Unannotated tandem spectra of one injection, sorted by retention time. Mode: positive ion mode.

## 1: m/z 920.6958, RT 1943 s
112.1205 86
234.8273 66
262.1996 71
485.4522 52
487.4209 55
562.0280 53
563.3730 100
704.3773 67
906.6764 95
917.8079 52

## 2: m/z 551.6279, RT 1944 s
95.0802 2
109.0970 2
265.1617 1
296.3338 3
297.2802 8
298.3425 23
299.3513 4
548.6270 2
549.6266 5
551.6285 100

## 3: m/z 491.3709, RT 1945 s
95.0762 68
108.0329 62
130.1584 100
289.1637 75
306.2146 67
309.1786 97
351.1992 71
363.2272 58
471.3658 63
474.4256 77

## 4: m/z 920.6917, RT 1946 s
89.0511 26
131.0747 24
133.0862 25
295.1914 27
410.2628 25
777.2322 28
904.6572 27
905.6477 100
905.9243 28
906.6967 49

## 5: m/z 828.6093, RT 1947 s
119.0839 14
281.2169 11
321.0837 11
419.3336 12
471.1247 14
499.0836 16
555.3561 11
630.4438 13
685.5452 10
828.6060 100

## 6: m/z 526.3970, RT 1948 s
130.1608 15
133.0835 27
284.1821 15
285.2845 16
315.2912 27
415.2433 14
507.4073 24
523.6038 100
524.4716 23
524.5902 35

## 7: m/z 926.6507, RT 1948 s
158.8774 65
323.2218 70
336.2990 86
351.2510 89
397.2639 73
397.3826 81
523.3773 100
701.4357 70
780.5500 89
926.6371 86

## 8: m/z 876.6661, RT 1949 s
116.0527 19
133.0917 32
313.3053 21
357.3365 16
471.1104 100
636.3881 17
860.6332 90
861.6304 100
862.6511 26
876.6617 69

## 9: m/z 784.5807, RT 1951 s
109.1004 2
130.1624 1
171.1487 2
341.3369 3
401.3183 1
420.3501 2
491.3388 1
767.5427 4
771.5875 1
784.5754 100

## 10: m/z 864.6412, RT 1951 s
133.0835 92
289.2536 84
302.1633 82
310.2151 53
369.3768 57
486.2911 71
575.6033 100
583.1929 57
662.1835 73
667.3961 73

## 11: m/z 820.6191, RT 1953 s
121.0735 7
277.2069 10
361.3792 9
369.3769 10
692.4474 15
790.5909 10
803.5660 10
804.6167 17
805.5798 8
820.6070 100

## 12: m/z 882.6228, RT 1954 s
96.0868 100
204.1231 88
270.7025 98
325.4059 69
357.3184 93
447.1850 71
546.3394 71
807.5702 74
849.6180 83
867.4943 95

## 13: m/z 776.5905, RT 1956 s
121.0563 2
277.2113 2
389.3611 3
535.3126 2
647.4387 11
648.4521 5
759.5686 9
760.5641 12
761.5929 2
776.5892 100

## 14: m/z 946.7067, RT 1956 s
97.0991 38
111.1327 32
131.0670 31
133.0758 30
578.2681 27
679.4337 30
825.1039 47
930.6398 100
932.0297 27
946.7079 28

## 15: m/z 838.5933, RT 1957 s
120.0686 9
291.2164 26
301.1857 8
309.2313 8
349.2617 13
402.1993 9
423.3214 8
447.2911 14
640.6672 10
838.5938 100

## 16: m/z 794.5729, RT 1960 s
103.0676 1
133.0873 1
303.2325 1
313.0268 1
341.3302 1
356.7879 1
418.2516 1
744.5366 1
791.0349 1
794.5654 100

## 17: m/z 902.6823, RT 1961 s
109.1015 65
117.0969 39
133.1162 39
353.2761 41
424.9000 41
486.2813 52
842.6003 47
886.6287 44
887.6627 100
889.6479 54

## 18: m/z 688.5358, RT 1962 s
421.2950 3
447.2595 5
559.3815 48
560.3890 17
561.3915 6
635.4186 5
671.5057 24
672.5079 15
673.5193 3
688.5364 100

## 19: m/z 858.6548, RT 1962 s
111.0931 17
117.0912 50
397.2355 25
411.2480 17
422.4367 17
841.6050 45
842.6312 100
843.6250 53
843.9254 18
858.6548 82

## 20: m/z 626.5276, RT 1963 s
301.2717 100
302.2793 24
311.2865 40
312.2919 19
319.2845 18
359.3185 23
417.3561 29
608.4567 15
609.4981 32
626.5211 56

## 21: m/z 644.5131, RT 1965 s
121.0629 6
277.2065 2
403.2360 20
404.2357 4
515.3587 100
516.3577 29
517.3658 7
627.4778 32
628.4865 16
644.5073 81

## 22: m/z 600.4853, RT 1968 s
277.2173 2
321.2412 3
359.2025 44
360.2095 6
471.3287 100
472.3307 25
473.3298 4
583.4569 13
584.4540 9

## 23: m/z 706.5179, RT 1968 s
703.5660 3
704.4974 5
704.9919 2
706.5145 100

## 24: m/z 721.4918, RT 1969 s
109.0958 1
311.1119 1
381.3187 1
421.8835 1
428.8356 1
465.4149 2
705.5045 2
718.4373 1
719.5208 14
721.4838 100

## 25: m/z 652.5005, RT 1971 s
171.1387 4
309.1910 5
313.3089 12
327.2005 3
357.3371 13
371.2259 4
415.2550 18
639.5010 100
640.4945 4
652.5019 44

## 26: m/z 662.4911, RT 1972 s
659.5479 2
660.4586 3
662.4878 100

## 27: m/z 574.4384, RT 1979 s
572.7806 1
574.4335 100

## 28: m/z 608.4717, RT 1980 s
133.0792 6
309.1904 10
309.2738 8
313.3067 18
357.3406 9
371.2244 39
551.4413 7
595.4733 100
606.4294 6
608.4626 41

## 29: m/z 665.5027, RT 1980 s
117.0872 36
262.1909 28
291.2103 89
349.2558 73
407.3001 48
465.3503 27
487.3093 28
599.4454 29
662.4874 100
663.4767 58

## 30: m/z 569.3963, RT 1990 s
283.1738 2
313.3070 3
327.2020 7
357.3395 3
358.3294 2
371.2133 3
551.4446 23
552.4602 6
553.4329 2
569.3998 100

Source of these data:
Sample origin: Streptomyces
Mass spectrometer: micrOTOF-Q II
Study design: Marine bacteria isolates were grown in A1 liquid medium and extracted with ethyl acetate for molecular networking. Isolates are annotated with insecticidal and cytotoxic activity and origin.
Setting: deep sea
Insecticidal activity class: C
Medium: A1 liquid medium
Extract: ethyl acetate
Method: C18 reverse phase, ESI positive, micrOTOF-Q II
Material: bacterial culture extract
Data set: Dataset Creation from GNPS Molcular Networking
